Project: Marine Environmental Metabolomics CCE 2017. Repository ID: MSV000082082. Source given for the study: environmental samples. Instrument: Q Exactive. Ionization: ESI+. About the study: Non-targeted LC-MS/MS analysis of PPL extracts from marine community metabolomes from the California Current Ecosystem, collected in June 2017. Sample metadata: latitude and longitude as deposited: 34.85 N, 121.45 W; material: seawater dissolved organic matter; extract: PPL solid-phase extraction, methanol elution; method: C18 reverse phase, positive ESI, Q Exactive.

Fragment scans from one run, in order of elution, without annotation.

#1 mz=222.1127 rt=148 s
           mz rel. int. [%]
      222.113           100
      204.139             3
      204.102            70
      204.066             3
      194.117             3
      194.082             2
      189.078             2
      178.123             4
      176.107            52
      176.071             2
      161.084             7
      148.075             3
      147.068            10
      116.070             2

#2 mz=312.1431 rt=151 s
           mz rel. int. [%]
      312.145           100
      294.134            57
      294.098            14
      276.123            19
      270.133            12
      266.139            60
      266.103             9
      248.128            59
      230.118            14
      220.134            15
      203.107             9
      202.123            20
      198.076             9
      152.071            11

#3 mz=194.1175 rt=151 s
           mz rel. int. [%]
      194.118           100
      181.073             3
      176.144             2
      176.107             7
      176.070             6
      166.086             3
      162.091             6
      148.112             1
      148.076             2
      136.076             2
      135.044            34
      134.096             2
      120.081             1
      107.049             2

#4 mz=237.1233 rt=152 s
           mz rel. int. [%]
      237.124           100
      220.096             9
      219.149             8
      219.114            33
      219.077             6
      205.098             3
      201.104             5
      192.102             3
      191.118            12
      179.082             3
      166.086            46
      121.076            10
      120.081            38
       86.097             6

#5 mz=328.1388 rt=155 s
           mz rel. int. [%]
      328.136            54
      310.128           100
      292.118            36
      282.134            21
      264.123            43
      246.112            24
      236.129            16
      219.102            29
      218.118            18
      201.091            23
      200.107            15
      173.096            50
      159.081            17
       80.050            15

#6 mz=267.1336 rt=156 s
           mz rel. int. [%]
      267.135           100
      250.107             8
      249.158             6
      249.124            30
      249.088            14
      235.107            10
      222.113             6
      221.131            10
      207.079             6
      204.102             5
      166.087            28
      161.096             5
      120.081            20
       93.070             7

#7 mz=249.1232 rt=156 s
           mz rel. int. [%]
      249.124           100
      231.150             2
      231.114             7
      231.079             2
      221.129             1
      205.097             1
      204.102             1
      203.119             3
      203.081             1
      189.104             2
      187.087             1
      159.117             1
      127.075            22
       86.097             1

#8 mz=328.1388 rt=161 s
           mz rel. int. [%]
      328.135           100
      310.129            56
      310.092            35
      292.119            25
      292.083            21
      282.133            95
      264.123            53
      246.112            25
      236.128            45
      172.061            44
      154.050            41
      126.055            41
      123.081            25
       80.050            58

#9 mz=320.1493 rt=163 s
           mz rel. int. [%]
      320.150           100
      302.142             6
      302.106             3
      276.196             2
      276.160             9
      258.149            18
      256.132             3
      248.128             2
      246.150             3
      240.138             3
      230.154            47
      202.159             3
      202.122             5
       96.081             2

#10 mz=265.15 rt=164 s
           mz rel. int. [%]
      248.128             6
      248.092            21
      247.144            26
      247.108           100
      234.076             7
      229.098            53
      221.129            15
      220.098             4
      219.116            11
      204.102             4
      203.119             9
      176.108             5
      136.076             4
       86.097             7

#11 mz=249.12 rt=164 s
           mz rel. int. [%]
      249.124            94
      232.097             5
      231.151             4
      231.113           100
      216.090             7
      214.087             2
      203.119            10
      188.094             3
      178.106             3
      161.079             6
      160.076             4
      158.097             2
      127.076             2

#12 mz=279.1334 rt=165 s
           mz rel. int. [%]
      279.135           100
      262.107             4
      261.159             3
      261.123            23
      261.087             5
      247.108            19
      244.097             2
      235.146             2
      234.112             3
      233.132             4
      216.102             3
      165.114             3
      163.087             3
      124.076             3

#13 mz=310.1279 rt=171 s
           mz rel. int. [%]
      310.128           100
      292.119            31
      292.082            17
      264.124            18
      246.112            19
      219.102            14
      201.091            15
      200.106            11
      177.091            10
      173.096            36
      159.081            13
      145.101             9
      140.034            10
      124.112            33

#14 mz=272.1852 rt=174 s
           mz rel. int. [%]
      272.187           100
      254.175            19
      254.104             3
      236.165            11
      226.180             3
      208.097             3
      142.123             3
      128.107            33
      114.091             2
      105.070             2
       95.086             3
       93.070             3
       84.081             2
       81.070             3

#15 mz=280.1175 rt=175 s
           mz rel. int. [%]
      280.118           100
      262.181             7
      262.147             8
      262.107            29
      262.071            11
      252.123             6
      248.092            60
      244.096            14
      234.112             8
      218.082             9
      216.102            18
      216.066            19
      202.086             5
      188.071             8

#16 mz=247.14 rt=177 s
           mz rel. int. [%]
      229.135             5
      229.099             4
      211.124             2
      188.071           100
      170.060             3
      146.060            41
      144.081             7
      118.065             4

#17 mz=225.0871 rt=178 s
           mz rel. int. [%]
      225.087           100
      207.111             2
      207.077            88
      189.066             3
      181.076             5
      180.089             4
      179.082            20
      165.066             3
      163.033            11
      161.071            18
      154.159             3
      147.055             3
      137.071             2
      133.076             8

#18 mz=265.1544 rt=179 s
           mz rel. int. [%]
      265.155           100
      248.128             3
      248.090             2
      247.144            37
      247.108            15
      229.134            12
      220.097             3
      219.150            11
      219.114             3
      174.092             3
      173.096             3
      131.086             2
      120.081            80
       86.096             2

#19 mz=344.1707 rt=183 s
           mz rel. int. [%]
      344.170            31
      326.160           100
      308.149            19
      280.154            50
      276.123             8
      266.138            21
      262.144            29
      248.128            20
      230.118            11
      220.133            14
      214.107            17
      206.118            10
      202.123            41
      162.076             9

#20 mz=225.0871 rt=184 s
           mz rel. int. [%]
      225.087           100
      207.114             2
      207.077            26
      189.066             3
      181.076             1
      180.089             5
      179.082            14
      164.071             3
      161.071            18
      154.159             3
      147.055             2
      145.076             1
      140.144             1
      133.076             3

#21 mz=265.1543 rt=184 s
           mz rel. int. [%]
      265.155           100
      248.092             2
      247.144            63
      247.107             5
      220.097             2
      219.150            17
      219.102             2
      203.120             1
      201.090             1
      177.104             2
      176.107             1
      173.095             2
      131.086             2
      124.076             2

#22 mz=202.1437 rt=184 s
           mz rel. int. [%]
      202.144           100
      184.133            54
      167.107            33
      166.123            54
      149.096            53
      148.112            42
      137.096            16
      131.086            18
      123.117            34
      121.101            88
      109.101            17
       95.086            23
       93.070            37
       81.070            50

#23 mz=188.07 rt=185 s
           mz rel. int. [%]
      188.071           100
      170.097            15
      170.060            11
      170.027             9
      160.076            70
      156.102             4
      146.081             3
      146.060            63
      144.081            15
      142.066             5
      128.071             4
      118.065            15
       85.065             6
       84.081             4

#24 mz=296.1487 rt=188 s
           mz rel. int. [%]
      296.149           100
      254.139             4
      250.144            28
      238.108            10
      208.133            11
      192.102            11
      191.107             9
      190.123             4
      178.086             4
      165.091            17
      160.076             4
      149.096            16
      132.081             6
      105.070             4

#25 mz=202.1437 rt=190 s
           mz rel. int. [%]
      202.144            80
      184.133            93
      174.091            45
      170.118           100
      167.107            29
      166.123            69
      149.096            41
      148.112            30
      125.060            18
      123.117            24
      121.101            64
       93.070            26
       86.096            25
       81.070            35

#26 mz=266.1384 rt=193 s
           mz rel. int. [%]
      266.139           100
      248.128            28
      248.092            11
      230.117             7
      220.134            25
      202.123            23
      191.107            15
      174.128             8
      152.071            15
      145.101            11
      126.055            14
      119.086             8
       95.086            19
       80.050            25

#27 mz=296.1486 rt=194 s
           mz rel. int. [%]
      296.149           100
      254.139             5
      250.144            29
      238.108             7
      232.133             4
      208.133             8
      192.102            11
      191.107             6
      190.123             4
      165.091            12
      160.076             6
      149.096            11
      132.081             5
      105.070             3

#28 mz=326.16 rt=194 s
           mz rel. int. [%]
      326.160           100
      308.149            35
      308.112            28
      290.139            10
      290.103             8
      280.154            86
      280.119            14
      266.138             9
      262.144            22
      262.108            11
      216.138             9
      212.092            32
      166.086            13
       88.039            13

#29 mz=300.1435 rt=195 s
           mz rel. int. [%]
      300.142            19
      282.133            18
      264.123            12
      254.139            21
      236.128           100
      218.118            22
      208.133            12
      208.097             6
      201.091             7
      190.123            15
      173.096            11
      147.117             7
      145.101             6
      109.101             8

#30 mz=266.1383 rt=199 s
           mz rel. int. [%]
      266.138           100
      248.128            14
      220.134            34
      202.123            15
      193.123            26
      191.107            14
      174.128            12
      152.071            15
      145.101            10
      133.101            24
      126.055            14
      119.086            13
       95.086            26
       80.050            27

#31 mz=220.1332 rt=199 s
           mz rel. int. [%]
      220.134           100
      202.123            32
      202.087             2
      178.086             5
      174.128            15
      174.091             3
      160.112             4
      146.097             6
      143.085             2
      132.081             3
      131.086             4
      119.086             3
       95.086             6
       80.050             7

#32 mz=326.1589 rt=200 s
           mz rel. int. [%]
      326.160            91
      308.149            23
      280.154           100
      262.144            15
      234.149             9
      216.139            10
      212.092            21
      186.076             6
      166.086            11
      140.071             8
      126.055             6
       95.086            10
       94.065            10
       88.039            18

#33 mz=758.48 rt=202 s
           mz rel. int. [%]
      314.149             3
      313.147            12
      312.144           100
      294.134             3
      267.142             3
      266.139            42
      248.129             7
      220.133             7
      203.107             4
      202.123             4
      193.122             6
      161.096             6
       88.039             3
       80.050             4

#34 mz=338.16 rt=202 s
           mz rel. int. [%]
      338.160           100
      320.187             4
      320.151             8
      320.114             5
      292.154             6
      292.119             3
      266.139             5
      248.129             3
      246.114             3
      191.106             5
      173.097             5
      152.070             3
      145.101             5
      102.055             8

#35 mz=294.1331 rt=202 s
           mz rel. int. [%]
      294.134           100
      276.119            16
      248.128            54
      230.118            20
      207.102             7
      203.107             5
      202.123            14
      175.112             5
      161.096            80
      157.101             7
      152.071             5
      133.065             7
       95.086             7
       88.039            34

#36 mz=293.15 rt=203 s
           mz rel. int. [%]
      293.150           100
      276.122             8
      275.139            62
      275.103             6
      261.124             7
      258.112             8
      257.128             4
      248.128             4
      247.146             7
      234.113             4
      233.129            10
      230.118             4
      229.135             9
      138.092             4

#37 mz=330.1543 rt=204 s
           mz rel. int. [%]
      330.153             8
      164.055           100
      149.096             3
      146.045            28
      139.112             3
      121.101            44
      118.050            13
      111.080            10
      100.039            47
       93.070            61
       91.054             4
       82.029             5
       81.070             2
       75.044            13

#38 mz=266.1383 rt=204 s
           mz rel. int. [%]
      266.139           100
      248.128            34
      248.092            11
      238.108            37
      220.133            24
      202.123            13
      202.087             9
      193.123             9
      174.128             8
      152.071            12
      133.101            10
      126.055            10
       95.086            12
       80.050            14

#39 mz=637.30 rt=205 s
           mz rel. int. [%]
      327.163             3
      326.160           100
      313.147             6
      312.143            23
      308.148             3
      280.154            38
      266.138             6
      248.128             3
      186.076             3
      140.071             3
       95.086             2
       88.039             5

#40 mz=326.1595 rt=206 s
           mz rel. int. [%]
      326.160           100
      308.149             7
      280.154           100
      262.144             6
      234.149             9
      216.139             7
      212.092             4
      186.076             7
      166.086             5
      140.071            10
      126.055             6
       95.086            12
       94.065            10
       88.039            23

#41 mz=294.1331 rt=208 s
           mz rel. int. [%]
      294.134           100
      276.123            34
      276.088             7
      266.139             5
      258.113             8
      248.128            52
      234.149             6
      230.117            19
      203.107             6
      202.123            15
      161.096             7
      152.071             7
      123.080            10
       88.040             6

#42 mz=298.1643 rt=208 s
           mz rel. int. [%]
      298.166            70
      280.154           100
      280.119            31
      262.109            11
      248.092            14
      234.149            43
      234.113            11
      224.092            17
      207.138            33
      198.076            12
      178.086            13
      152.071            12
      147.117            13
      109.101            37

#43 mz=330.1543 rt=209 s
           mz rel. int. [%]
      295.118             6
      213.160             5
      185.165            12
      164.056           100
      149.096             5
      146.045            26
      121.101            42
      118.050            14
      111.080             9
      100.039            41
       93.070            61
       91.054             5
       86.097            17
       75.044            12

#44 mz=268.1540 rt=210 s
           mz rel. int. [%]
      268.154           100
      250.144             9
      250.107             5
      232.133             4
      222.149            10
      204.138             7
      203.107             4
      193.122             3
      187.112             4
      175.112             5
      156.102             4
      145.101             4
      119.086             3
       95.086             3

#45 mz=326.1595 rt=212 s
           mz rel. int. [%]
      326.160           100
      280.154            17
      266.138            62
      248.128            15
      220.133            17
      202.123            13
      191.107             9
      161.096            13
      152.071            10
      126.055            12
      102.055            11
       95.086            12
       88.039            35
       80.050            13

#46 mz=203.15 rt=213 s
           mz rel. int. [%]
      185.071             4
      157.101             3
      144.081           100

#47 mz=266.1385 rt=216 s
           mz rel. int. [%]
      266.139           100
      248.128            44
      248.092            13
      230.118            19
      220.134            34
      202.123            47
      193.123            11
      174.128            15
      167.094            21
      152.071            25
      108.081            15
      106.065            12
       95.086            17
       80.050            20

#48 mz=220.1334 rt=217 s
           mz rel. int. [%]
      220.134            87
      202.123             3
      192.101             3
      188.107             5
      160.112           100
      143.086             5
      128.071             5
      117.070            11

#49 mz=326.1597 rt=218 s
           mz rel. int. [%]
      326.159           100
      308.149            14
      308.113            14
      280.154            35
      266.139            41
      248.128            13
      220.134            14
      202.123            11
      191.107             9
      161.096            10
      126.055             9
       95.086            13
       88.039            26
       80.050             8

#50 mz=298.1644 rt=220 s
           mz rel. int. [%]
      280.118            15
      266.139           100
      220.133            33
      193.122            80
      175.112            24
      148.060            14
      147.117            13
      133.101            64
      119.086            11
      105.070            11
       95.086            31
       93.070            14
       87.044            20
       81.070            11

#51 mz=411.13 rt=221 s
           mz rel. int. [%]
      411.131            84
      393.170            76
      393.114           100
      375.152            69
      375.102            79
      365.125            68
      347.152            61
      347.113            95
      329.139            86
      329.101            73
      319.118            64
      311.127            54
      301.107            63
      283.132            47

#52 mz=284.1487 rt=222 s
           mz rel. int. [%]
      266.138           100
      248.128            15
      220.133            22
      202.123            16
      191.107            14
      177.091             7
      174.128             6
      163.075             6
      152.071             9
      145.101             7
      126.055            19
      119.086             9
       95.086            17
       80.050            26

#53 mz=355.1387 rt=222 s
           mz rel. int. [%]
      355.142            79
      337.132           100
      337.092            45
      319.119            83
      309.135            50
      301.107            43
      291.123            98
      291.086            61
      273.112            88
      245.117            65
      231.101            57
      227.108            42
      203.106            49
      189.091            46

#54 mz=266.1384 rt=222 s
           mz rel. int. [%]
      266.138           100
      248.128            23
      220.133            37
      202.123            29
      191.107            27
      177.091            11
      174.128            13
      152.071            19
      145.101            16
      126.055            33
      119.086            19
       95.086            35
       94.065            11
       80.050            56

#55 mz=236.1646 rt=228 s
           mz rel. int. [%]
      236.165           100
      218.154            22
      218.120             3
      218.082             2
      208.169             1
      204.122             1
      190.158             1
      190.122             3
      152.107             1
      140.107             1
      119.085             1
      114.091             3
      105.070             4
       96.081             2

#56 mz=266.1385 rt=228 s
           mz rel. int. [%]
      266.139           100
      248.129            36
      248.092            16
      230.118             9
      220.133            29
      202.123            38
      174.128            11
      167.095            16
      152.071            10
      145.101            11
      108.081            11
      105.070            10
       95.086            16
       80.050            26

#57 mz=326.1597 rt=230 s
           mz rel. int. [%]
      326.161           100
      308.151            39
      308.114            12
      290.140            10
      280.154            20
      266.139            38
      266.103            13
      248.128            68
      230.118            14
      220.133            23
      214.107            13
      202.123            34
      126.053            11
       88.038            13

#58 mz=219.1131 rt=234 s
           mz rel. int. [%]
      219.114            20
      202.086             3
      201.139             3
      201.103            18
      177.102            43
      160.076           100
      159.092            69
      132.081             5
      132.045             3
      130.065             2

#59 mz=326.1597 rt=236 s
           mz rel. int. [%]
      326.160           100
      308.149            20
      280.154            81
      262.144            36
      248.128            14
      230.118            12
      220.133            15
      212.092            21
      202.123            33
      166.086            29
      140.071            17
      106.065            11
       95.086            13
       80.050            24

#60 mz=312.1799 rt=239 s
           mz rel. int. [%]
      312.184            24
      294.170           100
      294.134            28
      266.139            83
      248.165            33
      248.128            31
      238.108            44
      221.154            46
      189.128            29
      161.133            24
      161.096            25
      147.117            47
      119.086            31
      109.101            29

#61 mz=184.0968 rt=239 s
           mz rel. int. [%]
      184.097            63
      166.086            27
      138.091            26
      124.076           100
      122.096             3
      110.060             6
       96.081             2
       95.086             2

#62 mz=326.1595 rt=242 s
           mz rel. int. [%]
      326.160           100
      308.149            46
      308.113            32
      280.154            65
      280.120            14
      266.139            14
      262.144            41
      262.109            14
      248.128            18
      230.118            15
      212.091            22
      203.107            17
      202.123            31
      166.086            23

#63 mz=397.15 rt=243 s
           mz rel. int. [%]
      397.147            92
      379.141            89
      361.130           100
      351.147            58
      343.118            53
      333.134            97
      315.123            99
      287.128            70
      273.112            51
      269.117            57
      245.117            44
      241.122            47
      227.107            48
      215.107            45

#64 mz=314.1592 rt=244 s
           mz rel. int. [%]
      314.160            64
      296.149            44
      296.113            14
      282.181            23
      268.154            49
      250.144           100
      236.128            38
      218.118            24
      208.097            14
      201.091            14
      190.123            25
      173.096            19
      107.086            14
       93.070            15

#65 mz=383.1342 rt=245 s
           mz rel. int. [%]
      365.163            54
      365.125           100
      347.151            59
      347.113            89
      337.128            60
      319.155            56
      319.118           100
      301.144            63
      301.107            86
      291.124            53
      273.112            89
      245.117            58
      231.102            56
      229.123            53

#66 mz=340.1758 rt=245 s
           mz rel. int. [%]
      340.177            89
      322.165            44
      322.129            23
      308.149            48
      294.169           100
      280.154            11
      276.160            17
      276.126             9
      234.149            13
      226.108            20
      216.139            10
      180.102            11
       95.086            11
       94.065            10

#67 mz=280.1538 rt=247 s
           mz rel. int. [%]
      280.154           100
      262.144            12
      234.149            14
      220.133            13
      207.139            14
      202.123            18
      174.128            16
      166.086            18
      145.101            15
      140.071            17
      133.101            24
      119.086            11
       95.086            23
       80.050            46

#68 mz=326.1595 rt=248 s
           mz rel. int. [%]
      326.160            81
      280.154           100
      262.144            13
      220.133            10
      207.138            19
      203.107            12
      202.123            16
      175.112            17
      166.086            15
      161.096            15
      140.071            15
      133.101            13
       95.086            16
       80.050            22

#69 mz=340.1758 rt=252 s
           mz rel. int. [%]
      340.175            72
      294.169           100
      280.140             5
      250.130             9
      234.149             6
      226.108             4
      216.138             5
      208.119            14
      180.102             6
      154.086             8
      126.055             4
       95.086             8
       94.065            17
       88.039            14

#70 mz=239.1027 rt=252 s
           mz rel. int. [%]
      239.103           100
      221.117             2
      221.092            10
      207.077            11
      194.104             2
      193.099             4
      189.066             4
      180.089             4
      179.106             3
      179.082             6
      175.112             2
      161.071            24
      147.055             2
      133.076             2

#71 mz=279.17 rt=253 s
           mz rel. int. [%]
      279.170            23
      261.121             4
      234.113             2
      233.118             3
      215.106             3
      190.123             4
      187.112             3
      173.096             3
      166.087             2
      145.101             3
      132.102             3
      120.081           100
      119.086             2
       86.097            20

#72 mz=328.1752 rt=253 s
           mz rel. int. [%]
      328.175            15
      162.076           100
      149.096             4
      145.050            10
      139.112             3
      130.050            37
      121.101            46
      116.071            43
      111.080            11
       93.070            72
       91.054             5
       84.044            22
       81.070             3
       75.044            14

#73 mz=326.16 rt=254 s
           mz rel. int. [%]
      326.160           100
      280.154            88
      280.018            21
      262.144            16
      248.128            16
      203.107            16
      202.123            17
      175.112            21
      161.096            17
      131.118            22
      114.091            22
       95.086            19
       86.097            22
       80.050            17

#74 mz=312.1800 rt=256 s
           mz rel. int. [%]
      312.184            15
      294.133             9
      266.138            16
      162.076           100
      145.050            10
      133.101             7
      130.050            40
      123.117            11
      116.071            45
       95.049             7
       93.070            68
       91.054             8
       84.045            23
       81.070            36

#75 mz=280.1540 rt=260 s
           mz rel. int. [%]
      280.155           100
      262.144            13
      248.128            15
      234.149            13
      220.134            15
      202.123            33
      191.107            23
      174.128            11
      145.101            17
      126.055            14
      119.086            13
       95.086            53
       94.065            12
       80.050            40

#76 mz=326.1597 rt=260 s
           mz rel. int. [%]
      326.160           100
      294.133            11
      280.154            54
      266.139            16
      248.128            24
      230.118            12
      203.107            28
      202.123            20
      193.122            19
      175.112            31
      161.096            20
      133.101            12
       95.086            42
       88.039            11

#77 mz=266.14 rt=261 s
           mz rel. int. [%]
      266.139           100
      248.128            11
      220.134            41
      202.123             8
      193.123            29
      175.112            12
      174.128             9
      157.101             7
      152.071             9
      147.117             8
      145.101             7
      133.101            30
      119.086            10
       95.086            17

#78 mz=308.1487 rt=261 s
           mz rel. int. [%]
      308.149           100
      290.140             7
      276.121            14
      262.144            14
      248.128            25
      230.118            27
      221.118            18
      220.097             6
      202.123            14
      189.091            20
      161.096            72
      157.101            14
      133.065            22
       88.039            32

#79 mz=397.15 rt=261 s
           mz rel. int. [%]
      379.139           100
      361.129            85
      351.143            58
      333.134            89
      319.119            39
      315.123            90
      305.138            42
      287.128            72
      273.112            61
      269.118            46
      255.103            38
      245.116            49
      241.123            40
      227.107            43

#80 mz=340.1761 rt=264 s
           mz rel. int. [%]
      340.176           100
      322.165             6
      294.170            65
      280.154            14
      262.144             7
      248.165             4
      216.139             9
      212.092             5
      166.086            11
      155.107             7
      126.055             5
       95.086            32
       94.065             7
       88.039            32

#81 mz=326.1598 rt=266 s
           mz rel. int. [%]
      326.160           100
      308.149            10
      294.133            11
      280.154            52
      266.139            15
      248.128            22
      230.118            11
      203.107            27
      202.123            18
      193.123            17
      175.112            26
      161.096            17
      133.101            11
       95.086            34

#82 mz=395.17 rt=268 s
           mz rel. int. [%]
      395.173           100
      377.163            76
      377.124            82
      359.150            78
      359.113            53
      349.130            60
      331.155            66
      331.118            77
      313.143            63
      313.107            52
      303.123            49
      285.149            47
      285.112            56
      229.122            38

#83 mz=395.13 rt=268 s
           mz rel. int. [%]
      395.133           100
      377.163            76
      377.124            74
      359.151            66
      359.113            42
      349.129            55
      331.155            65
      331.118            78
      313.144            53
      313.107            40
      303.123            48
      285.148            40
      285.112            43
      271.133            43

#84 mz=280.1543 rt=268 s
           mz rel. int. [%]
      262.140            18
      234.149            18
      220.133            18
      205.123            22
      202.123            31
      177.091            22
      174.128            20
      166.086            31
      145.101            26
      140.071            33
      119.086            19
       95.086            44
       94.065            14
       80.050           100

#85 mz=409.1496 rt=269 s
           mz rel. int. [%]
      409.150           100
      391.137            84
      373.171            27
      373.129            49
      363.145            38
      345.134            72
      327.123            58
      317.139            31
      303.123            26
      299.128            45
      281.117            32
      257.117            31
      253.122            30
      229.122            27

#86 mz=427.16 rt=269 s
           mz rel. int. [%]
      409.149            73
      391.136           100
      381.159            50
      373.127            64
      363.145            69
      349.127            53
      345.134            96
      331.118            41
      327.123            65
      317.139            49
      303.123            50
      299.128            69
      285.113            43
      257.117            42

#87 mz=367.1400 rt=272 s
           mz rel. int. [%]
      367.140           100
      349.168            47
      349.130            82
      335.124            69
      331.155            57
      331.118            56
      321.134            58
      303.159            52
      303.123            83
      285.112            49
      275.128            50
      257.117            65
      229.122            41
      215.107            47

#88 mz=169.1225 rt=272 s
           mz rel. int. [%]
      169.123            24
      151.112             3
      127.112           100
      123.081             3
      111.081            94
      109.101            60
      109.065             3
       83.086             3
       81.070             3

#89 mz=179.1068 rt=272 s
           mz rel. int. [%]
      179.107           100
      161.096            35
      151.112             9
      138.091            12
      137.096             9
      137.060             7
      133.101            61
      133.065             9
      119.086            17
      107.086            21
      105.070            24
       95.049            16
       93.070            11
       91.054            11

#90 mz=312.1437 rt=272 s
           mz rel. int. [%]
      312.144           100
      295.118            20
      294.134            55
      277.107            24
      276.123            32
      266.139            54
      248.128            42
      205.123            13
      182.045            16
      175.112            15
      161.097            12
      133.101            13
      119.086            16
      105.070            13

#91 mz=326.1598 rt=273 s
           mz rel. int. [%]
      326.160           100
      308.149            11
      294.134            16
      280.154            46
      266.139            15
      248.128            30
      230.118            13
      220.134            10
      203.107            21
      202.123            19
      193.123            13
      175.112            23
      161.096            13
       95.086            28
